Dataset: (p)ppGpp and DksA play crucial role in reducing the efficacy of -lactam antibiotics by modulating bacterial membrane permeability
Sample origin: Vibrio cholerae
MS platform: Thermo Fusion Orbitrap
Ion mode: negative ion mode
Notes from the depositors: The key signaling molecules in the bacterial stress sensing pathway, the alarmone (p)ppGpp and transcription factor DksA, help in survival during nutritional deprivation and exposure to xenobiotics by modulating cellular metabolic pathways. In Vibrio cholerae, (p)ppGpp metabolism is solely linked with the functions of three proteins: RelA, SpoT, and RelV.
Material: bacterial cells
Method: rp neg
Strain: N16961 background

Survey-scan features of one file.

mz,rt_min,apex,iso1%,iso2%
242.888,1.76,1.1e4,-,-
264.074,1.76,1.1e4,-,-
194.987,1.76,1.1e4,-,-
316.999,1.76,9.9e3,-,-
397.924,1.76,8.9e3,-,-
282.962,1.76,8.3e3,-,-
366.071,1.76,8.1e3,-,-
198.027,1.76,7.2e3,-,-
348.949,1.76,6.9e3,-,-
396.881,1.76,6.7e3,-,-
254.990,1.76,6.1e3,-,-
223.963,1.76,5.8e3,-,-
231.944,1.76,5.6e3,-,-
293.052,1.76,5.6e3,-,-
315.930,1.76,5.5e3,-,-
218.993,1.76,5.2e3,-,-
321.965,1.76,5.0e3,-,-
364.931,1.76,5.0e3,-,-
372.931,1.76,5.0e3,-,-
354.959,1.76,4.9e3,-,-
322.940,1.76,3.3e3,-,-
680.101,1.76,2.9e3,-,-
91.014,1.79,1.3e4,-,-
213.013,1.79,1.2e4,-,-
231.871,1.79,1.1e4,-,-
277.877,1.79,8.1e3,-,-
160.893,1.79,5.2e3,-,-
290.993,1.79,4.1e3,-,-
617.225,1.79,3.6e3,-,-
243.099,1.82,3.5e4,-,-
256.893,1.82,9.3e3,-,-
147.963,1.82,5.4e3,-,-
90.773,1.82,4.9e3,-,-
183.913,1.82,4.2e3,-,-
307.896,1.82,4.1e3,-,-
331.162,1.82,4.0e3,-,-
116.035,1.85,3.0e4,-,-
237.930,1.85,1.1e4,-,-
231.099,1.85,7.0e3,-,-
74.025,1.85,3.2e3,-,-
160.061,1.88,3.6e4,-,-
288.120,1.88,1.2e4,-,-
260.934,1.88,9.7e3,-,-
282.916,1.88,6.9e3,-,-
237.908,1.88,5.8e3,-,-
367.906,1.88,4.7e3,-,-
177.040,1.88,4.3e3,-,-
554.834,1.88,4.0e3,-,-
122.033,1.88,2.7e3,-,-
252.997,1.91,3.7e4,-,-
277.937,1.91,3.4e4,-,-
335.857,1.91,3.1e4,-,-
231.015,1.91,2.9e4,-,-
161.009,1.91,2.4e4,-,-
327.914,1.91,2.2e4,-,-
244.962,1.91,1.7e4,-,-
214.929,1.91,1.6e4,-,-
279.840,1.91,1.6e4,-,-
285.874,1.91,1.5e4,-,-
296.915,1.91,1.4e4,-,-
272.960,1.91,1.4e4,-,-
143.935,1.91,1.2e4,-,-
326.961,1.91,9.9e3,-,-
345.885,1.91,9.7e3,-,-
295.903,1.91,9.4e3,-,-
267.895,1.91,9.3e3,-,-
262.935,1.91,8.8e3,-,-
320.984,1.91,8.6e3,-,-
322.922,1.91,8.4e3,-,-
204.973,1.91,7.9e3,-,-
297.901,1.91,7.5e3,-,-
228.984,1.91,7.3e3,-,-
212.981,1.91,7.0e3,-,-
234.963,1.91,6.7e3,-,-
350.904,1.91,6.5e3,-,-
376.854,1.91,5.9e3,-,-
317.885,1.91,5.8e3,-,-
270.965,1.91,5.5e3,-,-
309.909,1.91,5.5e3,-,-
240.876,1.91,5.4e3,-,-
328.922,1.91,4.7e3,-,-
133.050,1.91,4.4e3,-,-
234.953,1.91,3.9e3,-,-
155.866,1.91,3.4e3,-,-
286.912,1.91,3.4e3,-,-
196.922,1.91,3.3e3,-,-
104.928,1.91,2.4e3,-,-
172.962,1.94,3.7e4,-,-
132.868,1.94,3.1e4,-,-
250.979,1.94,2.6e4,-,-
337.854,1.94,2.0e4,-,-
355.914,1.94,1.5e4,-,-
248.983,1.94,1.3e4,-,-
174.959,1.94,1.2e4,-,-
301.937,1.94,1.0e4,-,-
395.901,1.94,9.5e3,-,-
276.978,1.94,9.3e3,-,-
287.871,1.94,9.2e3,-,-
267.969,1.94,7.0e3,-,-
377.896,1.94,6.8e3,-,-
